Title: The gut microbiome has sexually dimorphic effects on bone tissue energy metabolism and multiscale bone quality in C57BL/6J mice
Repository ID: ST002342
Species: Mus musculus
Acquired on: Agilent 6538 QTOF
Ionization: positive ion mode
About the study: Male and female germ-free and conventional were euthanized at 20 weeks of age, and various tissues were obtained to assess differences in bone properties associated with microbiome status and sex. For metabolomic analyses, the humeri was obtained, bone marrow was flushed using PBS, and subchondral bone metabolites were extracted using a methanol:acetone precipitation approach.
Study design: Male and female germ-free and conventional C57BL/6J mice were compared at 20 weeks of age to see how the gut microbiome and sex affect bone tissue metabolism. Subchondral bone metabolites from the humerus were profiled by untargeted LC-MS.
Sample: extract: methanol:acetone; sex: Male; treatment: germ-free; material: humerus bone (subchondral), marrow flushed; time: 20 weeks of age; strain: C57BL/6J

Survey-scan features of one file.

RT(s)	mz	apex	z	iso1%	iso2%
1099	132.099	1.5e3	-	-	-
1101	110.956	2.7e3	-	-	-
1101	172.856	1.8e3	-	-	-
1101	198.909	1.4e3	-	-	-
1101	305.239	9.9e2	-	-	-
1102	110.005	4.0e3	-	-	-
1102	153.000	1.0e3	-	-	-
1104	118.907	3.6e3	-	-	-
1104	214.915	3.6e3	-	-	-
1104	266.954	1.6e3	-	-	-
1105	1221.975	2.2e3	-	-	-
1105	231.905	1.4e3	-	-	-
1105	162.903	1.2e3	-	-	-
1106	116.947	1.4e3	-	-	-
1108	108.957	4.4e3	-	-	-
1108	193.923	2.0e3	-	-	-
1108	113.939	1.8e3	-	-	-
1109	164.992	3.5e3	-	-	-
1109	137.962	3.4e3	-	-	-
1109	143.991	1.3e3	-	-	-
1110	122.946	6.7e3	-	-	-
1110	150.929	1.6e3	-	-	-
1112	120.964	7.8e3	-	-	-
1112	158.959	2.0e3	-	-	-
1112	1521.953	1.6e3	-	-	-
1112	142.958	1.6e3	-	-	-
1112	120.078	1.5e3	-	-	-
1112	209.978	1.3e3	-	-	-
1112	145.925	1.2e3	-	-	-
1113	244.915	3.5e3	-	-	-
1113	138.994	3.5e3	-	-	-
1113	110.970	1.4e3	-	-	-
1113	381.291	1.3e3	-	-	-
1114	214.910	2.7e3	-	-	-
1116	104.051	9.6e2	-	-	-
1117	320.893	1.4e3	-	-	-
1117	149.042	1.4e3	-	-	-
1118	126.961	2.3e3	-	-	-
1118	133.008	1.4e3	-	-	-
1118	231.249	1.1e3	-	-	-
1120	116.973	4.9e3	-	-	-
1120	137.958	2.4e3	-	-	-
1120	134.891	2.2e3	-	-	-
1121	194.932	9.8e3	-	-	-
1121	115.975	3.6e3	-	-	-
1121	105.940	1.5e3	-	-	-
1123	128.948	4.0e3	-	-	-
1123	201.883	2.1e3	-	-	-
1123	193.928	1.7e3	-	-	-
1123	112.987	1.6e3	-	-	-
1123	110.056	1.5e3	-	-	-
1123	305.239	1.2e3	-	-	-
1124	120.903	1.1e3	-	-	-
1125	123.007	3.1e3	-	-	-
1125	111.940	2.7e3	-	-	-
1125	198.909	1.5e3	-	-	-
1125	133.004	1.4e3	-	-	-
1127	115.956	8.9e3	1	15	-
1127	102.951	2.1e3	-	-	-
1127	172.856	2.1e3	-	-	-
1127	294.896	2.1e3	-	-	-
1127	191.938	1.8e3	-	-	-
1127	305.148	1.5e3	-	-	-
1128	131.927	7.3e3	-	-	-
1128	168.951	2.8e3	-	-	-
1128	126.997	1.8e3	-	-	-
1129	100.939	5.3e3	-	-	-
1129	114.955	4.5e3	-	-	-
1129	217.103	3.9e3	-	-	-
1129	214.915	3.6e3	-	-	-
1129	246.857	2.9e3	-	-	-
1129	162.912	1.2e3	-	-	-
1131	136.996	6.7e3	-	-	-
1131	192.937	4.3e3	-	-	-
1131	240.953	2.2e3	-	-	-
1131	147.087	1.8e3	-	-	-
1131	123.027	1.3e3	-	-	-
1132	285.271	2.6e3	-	-	-
1132	138.961	1.5e3	-	-	-
1132	113.939	1.4e3	-	-	-
1132	425.210	1.2e3	-	-	-
1132	248.893	9.7e2	-	-	-
1133	132.063	2.2e3	-	-	-
1135	126.124	2.0e3	-	-	-
1135	150.929	1.7e3	-	-	-
1135	132.099	1.7e3	-	-	-
1135	245.095	1.5e3	-	-	-
1136	217.097	4.1e3	-	-	-
1136	133.008	1.5e3	-	-	-
1138	140.956	9.9e3	-	-	-
1138	208.906	2.3e3	-	-	-
1138	193.923	1.8e3	-	-	-
1138	116.947	1.7e3	-	-	-
1139	158.972	2.9e3	-	-	-
1139	156.957	1.2e3	-	-	-
1140	1243.956	2.4e3	-	-	-
1142	107.947	8.9e3	-	-	-
1143	158.946	3.0e3	-	-	-
1143	158.959	2.2e3	-	-	-
1143	102.951	2.0e3	-	-	-
1143	105.940	1.7e3	-	-	-
1143	142.958	1.7e3	-	-	-
1143	130.982	1.6e3	-	-	-
1143	176.954	9.6e2	-	-	-
1144	152.901	1.4e3	-	-	-
1144	196.962	1.4e3	-	-	-
1146	150.912	2.3e3	-	-	-
1146	116.947	1.7e3	-	-	-
1146	193.928	1.3e3	-	-	-
1146	267.113	1.2e3	-	-	-
1146	258.247	1.0e3	-	-	-
1147	126.124	1.7e3	-	-	-
1147	111.011	1.6e3	-	-	-
1148	134.891	2.2e3	-	-	-
1148	126.961	1.9e3	-	-	-
1148	305.239	1.2e3	-	-	-
1150	285.276	2.3e3	-	-	-
1150	111.965	1.6e3	-	-	-
1150	1521.952	1.4e3	-	-	-
1151	141.953	9.6e3	-	-	-
1151	217.103	3.6e3	-	-	-
1151	178.024	1.8e3	-	-	-
1153	116.992	3.1e3	-	-	-
1153	100.074	1.4e3	-	-	-
1153	149.935	1.3e3	-	-	-
1154	100.939	6.0e3	-	-	-
1154	126.965	2.8e3	-	-	-
1154	294.896	1.8e3	-	-	-
1154	152.897	1.4e3	-	-	-
1155	110.941	5.5e3	-	-	-
1155	191.933	1.7e3	-	-	-
1157	230.884	4.9e3	-	-	-
1157	214.910	3.5e3	-	-	-
1157	220.932	2.3e3	-	-	-
1157	305.148	1.2e3	-	-	-
1158	156.887	2.7e3	-	-	-
1158	158.959	2.1e3	-	-	-
1158	150.929	2.0e3	-	-	-
1158	226.901	1.4e3	-	-	-
1158	112.987	1.4e3	-	-	-
1158	110.056	1.4e3	-	-	-
1159	217.097	4.0e3	-	-	-
1159	142.974	3.2e3	-	-	-
1159	130.982	2.4e3	-	-	-
1159	120.078	1.3e3	-	-	-
1161	175.915	2.0e3	-	-	-
1161	297.164	1.6e3	-	-	-
1161	133.004	1.3e3	-	-	-
1162	134.940	2.7e3	-	-	-
1162	193.923	2.0e3	-	-	-
1163	152.901	2.0e3	-	-	-
1163	191.938	1.8e3	-	-	-
1165	124.012	2.7e3	-	-	-
1165	161.977	2.2e3	-	-	-
1165	126.961	1.7e3	-	-	-
1165	125.960	1.3e3	-	-	-
1165	126.062	1.2e3	-	-	-
1165	113.947	1.2e3	-	-	-
1166	110.970	2.3e3	-	-	-
1166	105.001	1.6e3	-	-	-
1166	138.961	1.4e3	-	-	-
1166	102.123	1.3e3	-	-	-
1168	105.008	1.6e3	-	-	-
1170	226.901	1.8e3	-	-	-
1170	153.000	1.3e3	-	-	-
1172	132.899	3.5e3	-	-	-
1172	111.940	2.7e3	-	-	-
1172	102.951	2.2e3	-	-	-
1172	240.953	2.1e3	-	-	-
1172	149.901	2.0e3	-	-	-
1172	114.088	1.1e3	-	-	-
1173	217.103	3.6e3	-	-	-
1173	156.957	1.7e3	-	-	-
1173	130.962	1.6e3	-	-	-
1173	132.099	1.3e3	-	-	-
1173	100.074	1.1e3	-	-	-
1174	158.976	3.5e3	-	-	-
1174	172.856	1.9e3	-	-	-
1174	224.909	1.7e3	-	-	-
1174	277.210	1.4e3	-	-	-
1174	231.900	1.3e3	-	-	-
1176	301.134	2.0e3	-	-	-
1176	111.011	1.5e3	-	-	-
1177	176.986	1.6e3	-	-	-
1177	116.947	1.3e3	-	-	-
1177	133.908	1.2e3	-	-	-
1178	116.928	3.8e3	-	-	-
1180	244.915	3.4e3	-	-	-
1180	121.968	1.9e3	-	-	-
1180	110.056	1.4e3	-	-	-
1181	244.910	2.6e3	-	-	-
1181	132.936	2.1e3	-	-	-
1181	136.110	1.9e3	-	-	-
1181	149.905	1.7e3	-	-	-
1181	270.912	1.5e3	-	-	-
1181	111.965	1.4e3	-	-	-
1183	113.939	1.6e3	-	-	-
1184	125.087	2.6e3	-	-	-
1184	285.271	2.5e3	-	-	-
1184	142.958	1.3e3	-	-	-
1184	164.916	1.2e3	-	-	-
1185	120.968	5.8e3	-	-	-
1185	158.972	3.2e3	-	-	-
1185	214.910	2.7e3	-	-	-
1185	193.991	1.8e3	-	-	-
1185	245.095	1.1e3	-	-	-
1187	100.928	9.8e3	-	-	-
1187	106.062	1.0e3	-	-	-
1188	195.909	3.6e3	-	-	-
1189	1543.936	1.1e3	-	-	-
1191	193.923	1.8e3	-	-	-
1191	123.027	1.1e3	-	-	-
1192	141.957	6.6e3	-	-	-
1192	217.103	3.2e3	-	-	-
1192	285.276	2.7e3	-	-	-
1192	191.938	1.8e3	-	-	-
1192	111.940	1.7e3	-	-	-
1192	173.076	1.2e3	-	-	-
1193	105.008	1.4e3	-	-	-
1193	190.927	1.1e3	-	-	-
1195	220.927	2.0e3	-	-	-
1195	156.957	1.6e3	-	-	-
1196	137.962	2.3e3	-	-	-
1196	149.901	2.3e3	-	-	-
1196	150.912	1.9e3	-	-	-
1196	130.958	1.1e3	-	-	-
1197	149.042	1.6e3	-	-	-
1197	208.906	1.6e3	-	-	-
1197	132.099	1.2e3	-	-	-
1197	172.861	1.2e3	-	-	-
1199	102.937	4.2e3	-	-	-
1199	164.916	1.1e3	-	-	-
1200	214.910	2.8e3	-	-	-
1200	231.900	1.7e3	-	-	-
1200	112.987	1.5e3	-	-	-
1200	191.952	1.4e3	-	-	-
1200	425.210	1.4e3	-	-	-
1200	114.985	1.2e3	-	-	-
1202	100.939	5.5e3	-	-	-
1202	147.087	2.5e3	-	-	-
1202	130.982	2.4e3	-	-	-
1203	100.074	1.4e3	-	-	-
1203	161.981	1.3e3	-	-	-
1203	193.972	9.1e2	-	-	-
1204	142.974	2.7e3	-	-	-
1204	297.164	1.3e3	-	-	-
1206	136.057	3.8e3	-	-	-
1206	295.188	1.4e3	-	-	-
1207	267.113	9.8e2	-	-	-
1208	111.940	2.3e3	-	-	-
1208	126.997	1.4e3	-	-	-
1211	244.910	2.1e3	-	-	-
1211	239.234	9.5e2	-	-	-
1212	110.970	2.0e3	-	-	-
1212	125.984	1.8e3	-	-	-
1212	161.977	1.7e3	-	-	-
1212	138.961	1.3e3	-	-	-
1215	120.968	4.9e3	-	-	-
1215	132.099	1.4e3	-	-	-
1215	111.011	1.1e3	-	-	-
1217	277.210	1.6e3	-	-	-
1217	269.129	1.2e3	-	-	-
1217	248.893	1.2e3	-	-	-
1217	259.125	1.1e3	-	-	-
1218	137.958	2.6e3	-	-	-
1218	124.012	1.6e3	-	-	-
1218	109.099	1.5e3	-	-	-
1218	217.857	1.2e3	-	-	-
1219	244.915	2.0e3	-	-	-
1219	113.935	1.4e3	-	-	-
1219	150.929	1.4e3	-	-	-
1219	215.083	1.4e3	-	-	-
1221	130.978	2.1e3	-	-	-
1221	133.008	1.4e3	-	-	-
1222	158.976	2.7e3	-	-	-
1222	143.995	1.2e3	-	-	-
1222	1543.935	1.0e3	-	-	-
1223	149.042	2.3e3	-	-	-
1223	110.956	2.2e3	-	-	-
1223	193.923	1.6e3	-	-	-
1223	130.962	1.1e3	-	-	-
1225	134.891	1.9e3	-	-	-
1225	285.271	1.7e3	-	-	-
1225	126.062	1.5e3	-	-	-
1226	214.915	2.9e3	-	-	-
1226	126.961	2.2e3	-	-	-
1226	106.062	1.1e3	-	-	-
1227	137.962	2.0e3	-	-	-
1227	193.928	1.6e3	-	-	-
1227	128.960	1.5e3	-	-	-
1227	226.943	1.4e3	-	-	-
1227	198.909	9.2e2	-	-	-
1230	148.906	1.2e3	-	-	-
1232	158.972	3.1e3	-	-	-
1233	110.056	1.9e3	-	-	-
1233	153.000	1.5e3	-	-	-
1233	231.905	1.4e3	-	-	-
1233	215.119	9.2e2	-	-	-
1234	130.982	2.6e3	-	-	-
1234	137.958	2.3e3	-	-	-
1236	108.077	1.1e3	-	-	-
1236	149.021	9.9e2	-	-	-
1237	117.931	4.7e3	-	-	-
1237	133.908	1.7e3	-	-	-
1237	167.913	1.6e3	-	-	-
1237	120.949	1.5e3	-	-	-
1237	152.901	1.1e3	-	-	-
1237	250.174	1.1e3	-	-	-
1237	1543.934	9.3e2	-	-	-
1238	121.968	1.2e3	-	-	-
1238	217.949	1.0e3	-	-	-
1240	285.271	2.2e3	-	-	-
1240	132.063	1.6e3	-	-	-
1240	226.901	1.6e3	-	-	-
1240	105.940	1.3e3	-	-	-
1240	116.958	1.0e3	-	-	-
1241	137.000	4.5e3	-	-	-
1241	126.997	1.4e3	-	-	-
1241	120.078	1.1e3	-	-	-
1242	193.923	1.8e3	-	-	-
1242	176.986	1.7e3	-	-	-
1242	105.008	1.6e3	-	-	-
1242	130.962	1.3e3	-	-	-
1242	297.164	1.2e3	-	-	-
1242	172.856	1.2e3	-	-	-
1244	285.276	2.3e3	-	-	-
1244	109.099	1.1e3	-	-	-
1244	100.074	1.1e3	-	-	-
1245	112.987	1.4e3	-	-	-
1245	128.960	1.4e3	-	-	-
1247	134.988	2.3e3	-	-	-
1247	145.925	1.6e3	-	-	-
1247	149.905	1.5e3	-	-	-
1247	111.011	1.2e3	-	-	-
1249	120.964	4.8e3	-	-	-
1249	174.143	2.7e3	-	-	-
1249	295.188	1.0e3	-	-	-
1252	150.929	1.5e3	-	-	-
1252	138.961	1.4e3	-	-	-
1253	136.996	4.1e3	-	-	-
1253	137.962	3.5e3	-	-	-
1253	126.961	1.9e3	-	-	-
1253	294.896	1.6e3	-	-	-
1253	167.913	1.4e3	-	-	-
1255	191.938	1.7e3	-	-	-
1255	100.074	1.6e3	-	-	-
1255	191.952	1.4e3	-	-	-
1256	102.951	2.8e3	-	-	-
1256	110.956	1.8e3	-	-	-
1257	214.910	2.7e3	-	-	-
1257	116.947	1.6e3	-	-	-
1259	130.998	2.9e3	-	-	-
1259	130.978	2.1e3	-	-	-
1260	130.922	4.2e3	-	-	-
1260	158.976	2.5e3	-	-	-
1260	125.984	1.8e3	-	-	-
1260	269.129	1.1e3	-	-	-
1262	267.113	1.1e3	-	-	-
1262	120.078	1.1e3	-	-	-
1263	110.067	1.5e3	-	-	-
1264	176.926	5.9e3	-	-	-
1264	244.915	2.2e3	-	-	-
1264	150.912	1.6e3	-	-	-
1266	193.991	1.9e3	-	-	-
1266	193.972	1.6e3	-	-	-
1267	149.901	2.0e3	-	-	-
1267	153.000	1.4e3	-	-	-
1268	102.053	2.6e3	-	-	-
1268	145.925	1.5e3	-	-	-
1268	291.187	1.4e3	-	-	-
1268	151.918	7.5e2	-	-	-
1270	176.986	1.7e3	-	-	-
1270	133.908	1.2e3	-	-	-
1271	161.977	1.8e3	-	-	-
1271	132.099	1.4e3	-	-	-
1271	1543.933	1.1e3	-	-	-
1272	139.002	1.8e3	-	-	-
1272	381.291	1.8e3	-	-	-
1272	126.062	1.6e3	-	-	-
1272	156.957	1.3e3	-	-	-
1274	123.054	4.1e3	-	-	-
1274	353.263	3.2e3	-	-	-
1274	142.974	2.6e3	-	-	-
1274	214.915	2.3e3	-	-	-
1274	174.148	1.9e3	-	-	-
1274	125.091	1.8e3	-	-	-
1274	297.158	1.4e3	-	-	-
1274	105.940	1.3e3	-	-	-
1274	125.984	1.2e3	-	-	-
1274	277.210	1.2e3	-	-	-
1275	305.148	1.9e3	-	-	-
1277	305.239	1.3e3	-	-	-
1277	233.109	8.0e2	-	-	-
1278	257.242	4.7e3	1	19	-
1278	295.188	1.5e3	-	-	-
1279	425.210	1.6e3	-	-	-
1279	297.164	1.2e3	-	-	-
1279	383.195	1.2e3	-	-	-
1281	123.050	2.6e3	-	-	-
1282	285.276	3.6e3	-	-	-
